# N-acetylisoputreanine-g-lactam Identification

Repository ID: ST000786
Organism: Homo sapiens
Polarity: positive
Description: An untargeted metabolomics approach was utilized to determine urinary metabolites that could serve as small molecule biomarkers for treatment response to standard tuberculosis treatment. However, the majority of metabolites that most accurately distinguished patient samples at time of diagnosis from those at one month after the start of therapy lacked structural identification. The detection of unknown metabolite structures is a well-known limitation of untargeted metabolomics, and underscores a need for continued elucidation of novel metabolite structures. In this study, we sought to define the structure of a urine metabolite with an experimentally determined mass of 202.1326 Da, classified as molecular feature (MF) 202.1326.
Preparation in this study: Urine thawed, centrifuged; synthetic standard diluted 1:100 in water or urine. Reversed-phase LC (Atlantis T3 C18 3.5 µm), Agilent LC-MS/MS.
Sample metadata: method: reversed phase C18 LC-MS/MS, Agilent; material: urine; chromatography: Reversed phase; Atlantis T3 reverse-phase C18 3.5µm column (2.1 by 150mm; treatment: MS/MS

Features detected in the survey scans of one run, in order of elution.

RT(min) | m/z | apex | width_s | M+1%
21.34 | 138.060 | 1.6e3 | 19 | -
21.35 | 388.980 | 1.8e3 | 34 | -
21.35 | 112.115 | 1.7e3 | 5 | -
21.35 | 106.086 | 1.4e3 | 11 | -
21.37 | 87.094 | 1.6e3 | 8 | -
21.37 | 299.026 | 1.4e3 | 9 | -
21.38 | 144.101 | 2.9e3 | 37 | -
21.38 | 219.996 | 1.5e3 | 21 | -
21.39 | 212.970 | 2.8e3 | 31 | -
21.40 | 123.064 | 2.9e3 | 23 | -
21.40 | 227.136 | 1.8e3 | 3 | -
21.40 | 239.152 | 1.4e3 | 13 | -
21.41 | 299.022 | 1.5e3 | 18 | -
21.43 | 183.075 | 2.4e3 | 17 | -
21.43 | 131.982 | 2.0e3 | 21 | -
21.44 | 181.071 | 2.0e3 | 9 | -
21.45 | 89.063 | 2.0e3 | 62 | -
21.45 | 100.515 | 1.4e3 | 5 | -
21.45 | 107.024 | 1.4e3 | 21 | -
21.46 | 305.160 | 3.0e3 | 7 | -
21.46 | 158.975 | 1.7e3 | 35 | -
21.47 | 382.287 | 2.6e3 | 9 | -
21.47 | 284.189 | 2.4e3 | 8 | -
21.50 | 144.102 | 2.2e3 | 7 | -
21.50 | 202.052 | 1.8e3 | 4 | -
21.51 | 133.105 | 2.1e3 | 43 | -
21.51 | 169.992 | 1.3e3 | 49 | -
21.53 | 189.051 | 2.5e3 | 3 | -
21.53 | 152.097 | 2.4e3 | 17 | -
21.53 | 146.084 | 2.3e3 | 15 | -
21.53 | 100.934 | 2.0e3 | 58 | -
21.53 | 129.107 | 2.0e3 | 8 | -
21.53 | 87.090 | 1.7e3 | 28 | -
21.53 | 131.074 | 1.5e3 | 14 | -
21.54 | 153.072 | 1.6e3 | 25 | -
21.55 | 111.058 | 1.3e3 | 5 | -
21.56 | 163.044 | 2.6e3 | 99 | -
21.56 | 100.358 | 2.4e3 | 8 | -
21.57 | 227.139 | 1.6e3 | 7 | -
21.57 | 140.061 | 1.4e3 | 11 | -
